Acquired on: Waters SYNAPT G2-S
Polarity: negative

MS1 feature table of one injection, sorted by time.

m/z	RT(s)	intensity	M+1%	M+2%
363.201	362	1.4e3	-	-
449.141	362	1.3e3	-	-
425.143	362	1.1e3	-	-
238.077	362	9.0e2	-	-
359.134	362	8.5e2	-	-
445.169	362	6.9e2	-	-
429.137	362	6.9e2	-	-
430.177	362	3.9e2	-	-
348.147	362	3.8e2	-	-
271.155	366	1.3e3	-	-
475.217	366	1.1e3	-	-
419.135	366	5.5e2	-	-
285.170	371	8.3e2	-	-
477.138	371	6.4e2	-	-
386.152	371	6.2e2	-	-
357.192	371	4.9e2	-	-
511.178	371	2.9e2	-	-
257.176	374	1.2e3	-	-
271.120	374	1.0e3	-	-
473.203	374	9.4e2	-	-
275.093	374	7.1e2	-	-
211.097	374	5.7e2	-	-
443.154	378	9.8e2	-	-
375.201	378	8.7e2	-	-
360.184	378	7.8e2	-	-
289.107	378	7.8e2	-	-
199.134	378	3.9e2	-	-
523.175	383	1.7e3	-	-
423.164	383	1.7e3	-	-
535.310	383	1.0e3	-	-
276.127	386	1.0e3	-	-
591.238	386	1.0e3	-	-
524.215	386	9.9e2	-	-
347.186	386	9.6e2	-	-
297.171	386	8.0e2	-	-
501.232	391	1.5e3	-	-
531.278	391	1.4e3	-	-
417.176	391	1.3e3	-	-
279.122	391	8.4e2	-	-
387.237	391	7.1e2	-	-
353.124	391	6.4e2	-	-
387.109	391	5.8e2	-	-
325.202	394	1.5e3	-	-
399.126	394	1.5e3	-	-
485.238	394	1.4e3	-	-
539.284	394	1.4e3	-	-
451.158	394	1.3e3	-	-
459.204	394	1.2e3	-	-
533.295	394	1.1e3	-	-
361.186	394	1.0e3	-	-
103.003	394	7.8e2	-	-
484.262	399	1.5e3	-	-
401.181	399	1.5e3	-	-
461.185	399	1.3e3	-	-
181.123	399	1.0e3	-	-
343.213	399	6.7e2	-	-
315.180	403	1.0e3	-	-
311.170	403	7.6e2	-	-
339.143	403	5.0e2	-	-
465.173	403	4.7e2	-	-
483.183	406	1.5e3	-	-
346.168	406	1.5e3	-	-
495.184	406	1.2e3	-	-
519.316	406	1.2e3	-	-
415.232	406	9.9e2	-	-
441.248	406	8.0e2	-	-
351.217	406	7.8e2	-	-
481.168	406	7.7e2	-	-
501.269	406	7.6e2	-	-
239.165	406	5.9e2	-	-
473.276	406	4.7e2	-	-
232.059	411	1.4e3	-	-
499.254	411	1.0e3	-	-
399.200	411	9.1e2	-	-
429.248	411	8.9e2	-	-
453.248	411	8.0e2	-	-
427.232	411	6.8e2	-	-
475.257	411	6.6e2	-	-
503.286	411	4.6e2	-	-
489.233	411	4.5e2	-	-
471.223	415	1.5e3	-	-
369.227	415	8.5e2	-	-
371.243	415	6.0e2	-	-
299.186	420	1.5e3	-	-
239.076	420	8.7e2	-	-
584.232	420	8.0e2	42	-
401.217	420	7.9e2	-	-
379.194	420	6.9e2	-	-
501.305	420	6.7e2	-	-
283.191	420	4.9e2	-	-
339.180	420	4.2e2	-	-
493.207	423	1.3e3	-	-
531.220	423	1.2e3	-	-
457.243	423	7.4e2	-	-
402.196	423	7.1e2	-	-
443.263	423	7.1e2	-	-
487.291	423	5.3e2	-	-
285.171	428	1.5e3	-	-
491.227	428	1.2e3	-	-
503.321	428	1.1e3	-	-
